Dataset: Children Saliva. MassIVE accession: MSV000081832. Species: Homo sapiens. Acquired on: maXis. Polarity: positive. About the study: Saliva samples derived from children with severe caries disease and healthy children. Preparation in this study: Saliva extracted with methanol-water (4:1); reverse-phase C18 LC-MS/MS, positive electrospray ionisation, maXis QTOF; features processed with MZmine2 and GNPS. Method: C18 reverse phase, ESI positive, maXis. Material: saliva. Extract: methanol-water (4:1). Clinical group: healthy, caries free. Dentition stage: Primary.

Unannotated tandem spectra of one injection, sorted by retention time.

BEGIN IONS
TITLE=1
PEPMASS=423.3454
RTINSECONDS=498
125.0009 18
163.0769 12
189.0187 12
191.1402 11
195.1363 22
197.1385 14
197.1991 6
219.1707 20
219.2072 16
255.1586 81
255.1895 12
264.2702 19
315.7102 7
320.2065 11
323.3100 12
339.3427 16
341.2068 9
345.2873 18
360.2002 9
378.3239 12
380.3597 9
383.3041 10
385.3016 14
388.3374 13
401.1975 20
403.3637 13
421.2259 11
423.3494 100
END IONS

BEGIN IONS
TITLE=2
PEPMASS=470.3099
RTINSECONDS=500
110.1049 4
151.0222 4
167.0153 5
184.0357 4
193.1708 4
195.1365 9
361.1891 4
417.2574 4
423.3645 4
424.3475 4
452.2955 5
468.4045 88
470.3078 100
END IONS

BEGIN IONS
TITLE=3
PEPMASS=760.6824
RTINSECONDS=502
97.0638 14
167.1421 17
181.1560 10
193.1612 16
195.1366 86
196.1430 22
198.1843 12
199.0924 15
207.0304 13
223.0703 8
228.1332 10
255.1603 60
257.8079 9
275.1046 12
284.2899 11
305.2510 15
338.3419 100
339.3375 18
423.3474 94
424.1512 9
424.3461 21
425.3545 11
446.1951 13
451.3469 18
529.0571 9
707.3812 8
729.5078 13
760.6805 19
END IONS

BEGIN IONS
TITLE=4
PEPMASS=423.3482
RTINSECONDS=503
99.0839 15
111.0789 10
133.1001 17
149.1284 15
153.0899 11
195.1364 49
196.1414 28
197.1461 10
237.1448 11
249.2629 12
255.1592 100
256.1620 26
265.2485 10
321.1868 12
325.2136 15
333.3130 15
345.3234 13
363.3175 12
365.2776 11
378.3022 18
387.4070 12
389.4053 11
403.3423 11
407.3488 10
408.3670 16
421.3576 12
421.3913 11
423.3429 52
END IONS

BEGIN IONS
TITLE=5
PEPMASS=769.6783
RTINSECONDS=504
132.0656 4
162.9771 4
164.9875 12
177.1081 8
179.0000 20
179.9962 4
180.9771 17
181.9838 5
194.9966 13
197.0139 8
210.9955 7
213.0042 13
214.0090 5
215.0084 6
215.9909 7
228.9984 10
263.0943 5
266.0730 8
267.0968 7
280.0927 4
338.0036 4
425.3586 5
435.2902 5
445.3265 6
447.3368 4
503.3024 5
751.5239 5
769.6724 100
END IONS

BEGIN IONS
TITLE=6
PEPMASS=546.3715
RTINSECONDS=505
157.1240 4
263.0845 19
279.9561 4
319.1451 31
320.1485 4
375.2081 100
376.2129 15
377.2225 5
431.2692 43
432.2721 13
433.2404 4
472.4262 7
474.4266 5
487.3325 96
487.4134 6
488.3358 40
489.3401 5
509.3134 8
END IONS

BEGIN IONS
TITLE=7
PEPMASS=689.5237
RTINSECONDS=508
90.0924 3
163.1208 3
207.9781 3
223.0589 4
224.0556 2
265.1680 3
299.0566 3
355.0688 3
357.0699 2
358.0733 3
372.0937 3
373.1053 4
391.2576 3
393.1137 2
411.0091 3
429.0762 3
430.0730 3
433.0822 2
445.1180 4
447.1295 3
485.2600 3
522.2808 2
612.0535 2
674.0401 2
685.4876 3
686.4333 3
687.4611 3
689.5147 100
END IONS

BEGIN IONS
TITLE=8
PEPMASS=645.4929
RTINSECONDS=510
109.1009 9
146.9073 4
250.1890 8
263.7814 1
364.2010 8
395.2867 6
427.2787 4
457.2245 7
463.2433 7
470.2406 7
477.3479 6
481.1141 6
564.9648 5
577.4437 6
588.4245 7
602.5161 7
604.0229 10
617.4150 6
629.4527 7
642.3734 6
642.4405 10
642.5616 8
642.6309 3
643.5894 10
645.4923 100
END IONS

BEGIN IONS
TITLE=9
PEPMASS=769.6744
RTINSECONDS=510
164.9850 9
179.0006 26
181.0027 5
182.9906 3
194.9889 5
196.9860 4
198.9981 3
213.0078 6
214.9919 5
219.0352 3
220.0281 5
249.0771 8
251.0692 4
267.0880 6
281.0880 3
341.3073 3
383.3269 4
397.2858 4
414.3169 5
417.2798 7
433.2573 4
435.2761 8
436.2789 6
646.6225 3
737.3099 3
767.1311 6
768.1569 5
769.6778 100
END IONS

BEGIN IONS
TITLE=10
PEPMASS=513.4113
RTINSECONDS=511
97.1027 3
203.1814 4
207.1745 3
211.1326 2
225.2128 4
229.1257 3
237.1466 3
277.2808 3
283.1103 2
287.1402 2
301.1526 4
329.1353 5
329.1812 2
368.2529 2
407.3375 2
434.3148 3
434.4417 2
457.2952 3
467.3418 3
468.3045 2
470.3780 3
473.3701 3
489.3382 2
493.4514 2
510.5175 3
511.3264 4
511.4735 2
513.4086 100
END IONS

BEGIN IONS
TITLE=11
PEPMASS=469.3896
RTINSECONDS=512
83.0885 64
111.1190 61
125.0589 54
127.0746 53
131.0150 48
153.1674 66
167.1774 50
201.1705 58
241.2200 68
247.1645 56
265.0672 86
267.2994 71
283.1454 41
296.8273 58
301.1545 58
303.3031 80
331.2782 49
335.3222 44
349.1838 56
365.3742 51
393.3594 46
396.9157 63
407.2976 70
428.3550 68
434.4047 58
450.2724 49
467.3405 100
467.5233 75
END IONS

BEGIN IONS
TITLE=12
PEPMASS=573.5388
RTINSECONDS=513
97.0990 6
114.0910 4
119.0162 5
121.0616 5
123.1162 7
123.1288 5
139.1141 5
166.1165 5
207.1048 8
210.1547 4
231.1987 5
252.2398 5
269.1475 5
285.1970 4
406.3964 5
436.4141 5
436.4496 6
457.2870 4
473.3309 5
500.4463 34
501.4588 5
502.4611 27
513.3446 8
520.4575 5
542.8158 5
542.8411 5
557.4915 5
573.5359 100
END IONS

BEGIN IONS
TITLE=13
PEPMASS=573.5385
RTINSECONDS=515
121.1071 4
123.1180 10
163.0725 9
172.1265 4
195.0972 6
227.1487 3
260.2195 4
271.1569 5
286.2148 4
308.2663 3
309.1537 4
390.3659 3
403.3493 4
413.3322 3
434.3951 5
436.4108 8
472.4586 3
474.4452 8
483.4438 3
500.4438 25
501.4411 7
502.4581 29
505.3214 3
517.3280 3
517.3729 4
554.4606 4
559.3821 3
573.5365 100
END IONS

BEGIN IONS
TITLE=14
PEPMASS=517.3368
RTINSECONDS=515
101.0696 3
109.1032 8
121.0049 3
121.0972 3
126.0826 3
135.1126 4
149.0263 3
167.0699 4
175.0085 2
289.2893 4
290.2015 3
291.1062 3
345.2582 5
349.1523 5
403.3412 2
415.4266 5
434.4145 3
445.2809 3
447.3045 3
473.3328 2
475.3862 3
476.3352 3
497.3623 2
515.3184 3
515.3818 4
515.4136 5
515.4401 4
517.3304 100
END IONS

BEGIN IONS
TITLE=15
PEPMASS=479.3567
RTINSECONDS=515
95.0882 5
121.1011 5
125.1434 5
135.1148 5
147.1223 4
153.1704 5
166.0743 4
168.0653 3
169.2002 8
183.0874 14
187.1132 4
200.0875 4
206.1069 13
221.1360 46
223.1321 10
225.0412 4
239.1466 23
277.2526 4
281.2115 5
293.1571 19
311.1697 5
437.3421 7
439.3584 5
440.3576 4
461.3633 7
477.3604 10
477.4325 7
479.3578 100
END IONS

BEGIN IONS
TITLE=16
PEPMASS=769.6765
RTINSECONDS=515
117.0657 5
162.9625 5
164.9850 13
165.9821 4
166.9803 10
177.0844 4
179.0018 17
179.9988 4
180.9765 6
194.9905 14
196.9787 4
197.0101 7
197.9791 4
199.9876 4
207.0216 4
210.9737 5
213.0072 5
229.0012 6
230.0079 8
268.1324 4
433.2443 6
525.3566 5
565.3181 5
695.4169 5
695.4501 5
696.4363 6
768.1331 5
769.6685 100
END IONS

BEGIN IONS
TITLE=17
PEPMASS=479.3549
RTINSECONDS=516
100.1111 3
120.9959 3
127.1129 3
149.1338 4
156.9972 3
165.0735 5
170.1971 5
183.0786 3
207.1340 3
219.1094 5
221.1387 19
222.1377 6
223.1392 5
223.1669 5
239.1473 17
240.1517 5
241.2227 3
253.2252 6
293.1525 9
294.1457 4
317.3180 4
317.3476 3
417.3677 3
439.3764 3
441.2937 4
461.3578 5
477.3447 5
479.3530 100
END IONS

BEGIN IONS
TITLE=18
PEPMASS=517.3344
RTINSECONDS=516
101.0687 7
109.1014 8
120.9946 4
123.1208 6
141.0570 4
176.8746 5
214.2265 6
237.1550 5
264.2482 4
310.1210 5
317.1698 4
319.2408 3
329.1862 4
337.0288 3
346.1743 5
349.1393 3
418.2479 3
437.3718 3
444.3871 4
473.3868 3
477.3630 3
497.4047 3
514.3771 5
515.3414 3
515.3931 4
515.4221 9
515.4577 4
517.3279 100
END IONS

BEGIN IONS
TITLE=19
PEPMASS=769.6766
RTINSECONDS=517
146.0668 3
164.9840 11
178.9678 3
179.0018 25
179.9978 3
180.9851 3
194.9951 18
196.9892 4
198.9909 6
208.1109 4
213.0073 12
214.0056 4
214.9873 8
229.0002 7
230.0068 6
265.1022 3
315.0859 6
344.1599 4
365.1841 3
417.2603 5
419.2552 4
435.2852 8
445.2118 4
517.3936 3
602.5236 4
767.5544 3
768.1450 5
769.6685 100
END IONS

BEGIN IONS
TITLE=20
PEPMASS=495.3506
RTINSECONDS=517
99.0607 13
137.0946 16
169.1595 16
179.1397 18
237.1294 100
238.1299 19
249.2220 10
250.2021 13
261.1448 15
284.3026 10
308.8039 11
309.1512 27
310.1548 13
325.1377 12
328.1787 14
361.2704 11
437.4476 14
450.4162 16
454.3286 14
455.3334 12
456.3539 20
457.4079 21
475.4069 13
492.3147 15
492.4142 15
493.2916 14
493.3466 18
493.4201 22
END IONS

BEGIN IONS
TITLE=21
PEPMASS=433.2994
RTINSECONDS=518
111.1185 15
120.9905 14
164.9911 23
165.9865 14
169.0905 11
179.0065 10
180.1452 11
180.9753 10
193.0828 11
195.0136 12
205.1996 12
213.0065 24
214.9874 18
228.9983 30
230.0065 11
307.1977 12
321.2532 10
337.1099 10
387.3982 12
390.3339 12
415.3556 10
415.3925 15
417.3503 22
417.3701 28
417.4350 12
431.1720 16
431.3836 11
433.3050 100
END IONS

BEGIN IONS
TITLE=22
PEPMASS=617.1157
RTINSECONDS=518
113.0717 4
153.0774 4
192.1078 3
194.9904 4
202.1035 4
212.0126 4
289.1588 5
299.0505 7
299.0936 5
300.0868 6
331.1889 4
357.0557 4
360.3285 4
372.0971 4
373.1086 4
395.3154 4
454.3603 4
555.4169 4
557.4553 4
600.3214 4
614.1824 5
614.5898 4
615.3286 5
615.3748 4
615.4353 7
615.4976 8
615.5916 8
617.1193 100
END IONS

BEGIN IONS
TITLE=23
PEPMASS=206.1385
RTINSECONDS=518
76.0755 26
89.0398 10
93.0717 23
123.1176 20
137.0965 9
164.0808 11
165.1005 16
166.8637 13
188.1272 21
206.1355 100
END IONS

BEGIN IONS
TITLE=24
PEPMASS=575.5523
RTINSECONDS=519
101.0672 3
123.1177 7
178.0930 2
206.0099 2
307.1017 3
345.1588 3
346.1639 3
363.1748 7
403.2043 3
419.2333 3
436.4089 7
459.2655 3
460.2763 2
475.2990 4
484.4486 2
500.4489 11
502.4656 12
503.4695 6
513.3491 3
515.3251 5
516.3275 5
517.3426 4
536.3452 2
573.3569 3
573.4190 3
573.5310 27
573.5861 3
575.5495 100
END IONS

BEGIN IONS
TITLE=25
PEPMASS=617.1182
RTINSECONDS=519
101.0712 2
140.0786 2
191.0012 2
207.0029 2
210.9971 2
223.0624 3
227.0365 2
243.0785 2
245.0875 2
281.0519 3
282.0445 2
283.0497 4
286.0098 3
297.0755 3
299.0732 3
356.0705 2
357.0627 4
358.0606 3
363.1733 2
373.0894 4
374.0923 2
440.0840 2
573.3497 2
614.4578 3
614.5938 2
615.4481 2
615.5279 2
617.1180 100
END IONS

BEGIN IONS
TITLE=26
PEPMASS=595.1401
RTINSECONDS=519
173.0870 8
223.0624 45
225.0425 30
253.0193 10
265.0204 16
266.9777 10
267.0032 27
267.9931 9
281.0505 93
282.0520 11
283.0354 18
285.0096 11
286.0219 11
297.0816 80
298.0815 34
299.0615 90
300.0620 36
301.0603 8
310.3109 9
355.0688 100
356.0674 23
357.0703 29
358.0643 11
360.0294 7
371.1008 23
373.0951 13
475.0043 8
592.4640 8
END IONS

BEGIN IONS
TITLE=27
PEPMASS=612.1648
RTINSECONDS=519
206.9901 8
207.0276 9
207.0454 11
219.9509 10
223.0634 79
224.0765 15
225.0408 32
227.0499 12
250.9749 9
265.0177 11
266.9997 18
281.0519 75
282.0508 33
283.0370 9
285.9841 8
297.0792 100
298.0840 24
299.0629 93
300.0608 18
303.1527 8
355.0662 70
356.0696 47
357.0673 23
371.0992 26
373.0840 39
385.0500 8
578.1550 9
612.1616 26
END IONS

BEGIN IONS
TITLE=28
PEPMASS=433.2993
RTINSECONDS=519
111.1161 12
137.0640 12
141.1669 13
149.0119 16
164.9874 24
166.1295 13
179.0009 12
180.9732 11
198.0121 19
198.9859 11
213.0044 14
214.9887 14
229.0057 19
241.1869 14
254.9783 14
275.1582 13
281.1036 20
291.2498 11
304.2686 12
329.3222 12
413.3798 17
416.3625 17
417.3726 22
419.3904 11
431.1831 67
431.3348 23
431.3900 28
433.2979 100
END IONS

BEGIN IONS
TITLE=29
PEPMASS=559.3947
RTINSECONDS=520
85.1025 11
109.1031 8
115.0871 12
119.0840 11
208.0998 11
228.1291 14
231.9955 10
307.2046 9
317.1258 12
318.1364 9
373.1870 45
374.1946 8
374.2724 8
389.2857 9
393.3412 10
429.2523 69
430.2452 9
475.3040 10
479.3159 10
485.3195 52
486.3228 17
486.4265 13
515.3315 10
531.3685 9
541.3798 100
542.3873 18
557.1477 12
557.4833 11
END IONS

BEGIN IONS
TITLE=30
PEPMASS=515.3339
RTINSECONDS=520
184.0144 4
207.2080 9
213.1465 4
229.1403 4
249.2562 7
251.0423 14
306.1776 6
307.1076 13
340.0625 4
341.3085 7
347.1404 5
363.1695 17
371.2677 5
375.2440 6
413.3727 5
419.2315 6
459.2590 5
461.2803 4
474.3284 11
475.2939 37
477.2961 11
477.3374 5
479.3825 5
495.4931 5
513.3089 6
513.3380 6
513.4529 7
515.3358 100
END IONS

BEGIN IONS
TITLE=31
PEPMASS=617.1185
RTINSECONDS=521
101.0739 7
107.0851 5
124.0730 7
180.0641 5
183.1770 5
197.0187 8
198.1516 5
207.0313 6
209.0319 5
221.1499 8
266.0145 8
267.0039 6
272.2005 5
283.0453 7
297.0865 11
304.0936 5
318.2099 7
355.0718 11
356.0685 6
357.0731 5
370.1305 5
375.0927 11
505.4200 5
576.3385 7
599.1321 5
615.4760 6
615.5807 10
617.1228 100
END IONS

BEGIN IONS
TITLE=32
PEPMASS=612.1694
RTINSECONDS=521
87.0514 21
179.0980 24
189.0909 19
223.0599 26
246.9764 25
281.0541 81
282.0505 44
291.2071 19
297.0818 100
298.0802 31
299.0680 45
300.0568 22
310.3080 18
311.2695 21
337.3179 21
341.0275 21
349.1069 16
355.0642 38
357.0814 29
371.0890 21
371.1169 20
473.4198 19
497.3866 30
500.4683 17
551.3665 32
572.3212 16
598.4042 19
610.4194 18
END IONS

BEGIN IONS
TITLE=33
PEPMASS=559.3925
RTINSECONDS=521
81.0206 81
110.0625 58
123.1213 48
153.1674 74
157.0853 61
175.0176 60
181.1089 60
199.1668 48
223.1044 55
235.2421 75
275.2234 50
358.2444 46
363.1625 71
403.2357 60
413.2921 54
419.2491 67
429.2542 95
456.2471 52
486.4276 100
488.4376 46
496.4211 72
516.2552 67
521.4691 64
527.3606 48
541.3767 75
556.3922 77
557.4683 48
557.5260 52
END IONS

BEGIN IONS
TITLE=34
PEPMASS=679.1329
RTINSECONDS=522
101.0739 13
124.0888 18
190.1362 15
208.0289 17
209.0405 17
233.1567 17
242.0099 13
266.1129 17
271.1164 16
282.0495 13
288.0301 14
314.2423 14
337.2391 16
340.0948 14
356.0648 25
361.0370 15
371.0991 24
418.0432 20
447.3406 20
456.2243 15
581.1043 15
604.4272 17
636.4631 17
659.4669 13
675.5212 21
676.5156 23
677.4761 28
679.1410 100
END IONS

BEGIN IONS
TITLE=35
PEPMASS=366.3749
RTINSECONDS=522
97.1011 100
111.1152 47
116.1155 25
135.1133 19
149.1348 30
150.1317 25
153.1578 6
164.1589 23
167.1445 33
167.9884 12
179.1782 26
189.1271 30
209.0940 17
214.1521 17
257.2192 36
260.1195 21
269.2465 15
283.2458 22
284.2894 78
309.0972 23
347.3467 15
349.2072 17
349.3768 10
366.3695 79
END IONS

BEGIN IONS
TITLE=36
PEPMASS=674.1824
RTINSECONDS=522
79.0218 91
133.0744 63
199.1198 37
207.0304 55
221.0801 43
223.0573 51
224.0777 78
267.2757 65
281.0612 61
297.0859 94
311.2834 77
314.1480 37
358.0636 51
399.3211 37
424.1790 57
435.0399 47
440.8619 43
468.3099 49
575.4324 42
580.1007 57
581.0965 69
582.0945 47
608.4760 37
657.5156 49
670.4811 49
670.9478 63
671.4872 100
672.4453 49
END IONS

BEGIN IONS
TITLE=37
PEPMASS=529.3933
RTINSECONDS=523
83.0836 14
85.0516 9
85.1094 9
105.0180 12
124.0835 11
135.1201 13
165.1663 13
167.1902 13
169.1951 11
170.2157 11
175.0102 13
177.0224 9
183.2074 11
201.1824 14
267.2357 11
271.1722 15
291.1949 10
322.0533 13
327.2096 10
341.1774 9
343.1932 28
345.2076 10
363.2161 19
395.3667 12
485.3921 19
527.4102 10
527.4589 12
529.3931 100
END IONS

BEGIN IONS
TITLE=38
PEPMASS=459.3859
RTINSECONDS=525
85.0980 10
102.9871 11
104.9952 12
109.1140 9
121.0299 13
127.1108 8
153.1176 10
158.0315 9
163.1470 11
187.1499 10
201.1643 11
241.2124 29
255.0585 9
257.2274 11
273.1898 48
274.2146 8
291.1942 9
300.2776 9
345.2210 10
388.2114 11
391.3015 13
397.3728 9
441.4608 9
445.3953 8
456.3847 15
457.2746 10
457.3923 17
459.3890 100
END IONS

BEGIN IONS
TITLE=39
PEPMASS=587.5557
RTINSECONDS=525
123.1175 21
124.1231 12
141.1289 8
205.0653 8
315.1822 9
345.1816 6
376.2438 10
385.3787 8
416.2409 6
446.1780 6
448.4129 9
450.4104 7
460.4883 7
468.4538 10
471.2992 9
475.2903 7
475.3144 8
514.4586 8
515.4675 10
516.4723 8
517.4818 7
527.3582 15
528.3707 8
542.3883 10
549.3445 13
555.3588 8
585.3820 34
587.5469 100
END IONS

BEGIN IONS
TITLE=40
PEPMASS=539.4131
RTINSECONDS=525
82.9489 7
101.0722 20
109.0988 6
155.1380 7
172.0801 7
203.1754 6
215.0019 6
245.2208 8
248.1610 7
254.2572 8
281.2964 19
282.2758 70
283.2834 24
299.2983 11
300.1889 6
338.3067 6
341.2974 6
429.2490 13
474.4237 7
496.2761 5
496.3915 7
519.4341 6
537.3391 7
537.4152 12
537.4572 20
537.5236 22
537.5552 23
539.4105 100
END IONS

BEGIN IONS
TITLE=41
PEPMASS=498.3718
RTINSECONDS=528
95.0864 6
107.0875 5
125.1337 4
139.1445 6
158.9906 4
159.0226 40
160.0215 5
206.1331 5
215.0836 100
216.0882 10
229.1009 5
239.1053 4
256.1154 9
271.1474 58
272.1516 6
289.1476 4
355.2961 9
383.2623 7
439.3348 65
440.3353 31
453.3502 6
475.3966 6
481.4970 5
496.4042 4
END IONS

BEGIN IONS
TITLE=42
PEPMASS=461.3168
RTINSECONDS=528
97.1008 14
101.0270 12
107.0100 15
125.1289 16
137.1352 15
161.1162 16
177.1671 12
183.2045 11
208.0749 17
221.1154 11
222.1909 13
249.2582 19
281.0510 16
281.3211 14
282.0553 17
302.2856 14
384.3367 20
385.3351 11
400.3688 12
416.3991 11
419.3437 14
423.3262 17
425.4001 13
443.4181 12
443.4940 12
444.4795 12
459.4207 35
461.3193 100
END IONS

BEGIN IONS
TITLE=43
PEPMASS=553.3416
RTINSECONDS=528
93.0728 9
95.0922 8
115.9656 8
124.0924 7
141.1266 10
183.1707 8
189.1658 8
199.1297 7
216.0923 8
257.2123 37
263.2332 11
293.0257 10
299.9382 11
305.2134 7
329.1724 10
355.2754 22
441.2164 10
497.2771 100
498.2878 35
500.3117 13
534.4900 7
537.4490 38
538.3076 7
538.4457 9
538.4821 8
550.6246 29
551.3771 13
551.6135 8
END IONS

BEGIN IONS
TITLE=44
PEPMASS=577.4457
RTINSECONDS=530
97.1080 4
97.1176 5
101.0723 4
123.1157 12
154.0873 5
172.1170 6
182.1141 4
238.1430 4
251.0481 5
252.0419 5
257.2177 4
282.2902 4
322.2424 4
344.0762 4
363.1645 5
436.4179 4
474.4649 4
496.9707 4
502.4644 15
503.4711 5
521.3497 4
537.3435 5
557.4536 8
574.4472 4
574.5410 12
575.4133 7
575.5511 84
577.4437 100
END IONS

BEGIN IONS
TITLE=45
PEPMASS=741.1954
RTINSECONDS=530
149.0441 20
207.0330 33
221.0809 41
239.0950 55
265.0200 20
267.0001 20
281.0499 100
282.0519 24
283.0426 27
299.0589 92
300.0640 33
326.9630 17
341.0181 59
344.9788 19
355.0698 85
356.0638 25
359.0315 18
400.9856 21
416.0424 33
429.0853 82
430.0911 45
431.0757 32
503.1014 92
504.1073 49
505.1003 24
737.5934 30
738.5953 26
738.7808 27
END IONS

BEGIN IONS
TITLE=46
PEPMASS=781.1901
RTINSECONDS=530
166.1643 6
188.1032 6
207.0341 6
225.0431 8
227.0365 7
283.0509 18
297.1038 8
299.0605 8
305.0107 6
309.0082 5
315.0942 5
317.0905 5
317.9345 5
343.0115 11
355.0646 6
356.0630 5
356.0886 8
357.0839 8
371.1006 12
372.1005 6
373.1010 14
447.1193 7
448.1138 5
522.1575 5
555.3998 5
778.2200 7
779.2433 5
781.1907 100
END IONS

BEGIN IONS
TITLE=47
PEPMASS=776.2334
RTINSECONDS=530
123.1165 14
207.0312 14
223.0618 28
239.0842 16
265.1079 15
267.0009 22
268.9949 14
281.0491 36
297.0867 32
299.0527 23
324.9905 24
341.0219 18
355.0718 100
356.0719 35
357.0805 31
359.0255 47
361.0260 17
371.1022 68
372.0981 40
390.1115 17
429.0901 23
445.1320 33
446.1171 30
483.2828 16
505.1188 15
519.1423 24
772.6827 20
774.6725 13
END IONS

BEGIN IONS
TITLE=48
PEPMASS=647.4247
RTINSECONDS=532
121.0133 3
186.0934 4
191.1417 4
204.9865 3
207.1162 4
230.9991 3
247.0389 3
264.2713 3
269.2475 3
295.2314 3
342.1455 4
342.2968 4
347.1461 4
367.1021 4
423.1645 13
424.1822 4
436.2487 4
470.2556 3
479.2376 5
479.2612 6
481.3799 5
497.2979 4
535.2863 7
607.3832 5
645.3584 8
645.4668 4
645.6433 5
647.4243 100
END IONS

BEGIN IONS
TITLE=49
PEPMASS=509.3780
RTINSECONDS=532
87.0607 14
101.0841 17
135.0205 41
167.1027 17
181.0417 14
196.1662 13
213.0783 13
219.1904 15
235.1240 16
249.1032 14
267.1124 10
285.1372 12
299.2974 11
323.1746 14
323.3313 11
341.1874 25
342.1848 9
369.3445 10
399.1358 10
427.2708 12
466.3921 14
469.3136 10
489.4418 9
506.4146 10
507.2446 12
507.4352 9
507.4865 34
509.3769 100
END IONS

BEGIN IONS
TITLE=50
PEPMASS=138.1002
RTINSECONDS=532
79.0212 22
80.9504 33
98.0603 13
138.1031 100
END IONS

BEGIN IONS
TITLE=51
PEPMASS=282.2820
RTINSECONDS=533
99.1190 15
114.0889 12
169.1584 8
171.0205 10
179.1450 15
201.0848 9
208.1295 9
222.2281 12
228.1507 10
237.2209 6
240.2686 16
242.8785 9
256.1188 10
263.1714 9
282.2815 100
END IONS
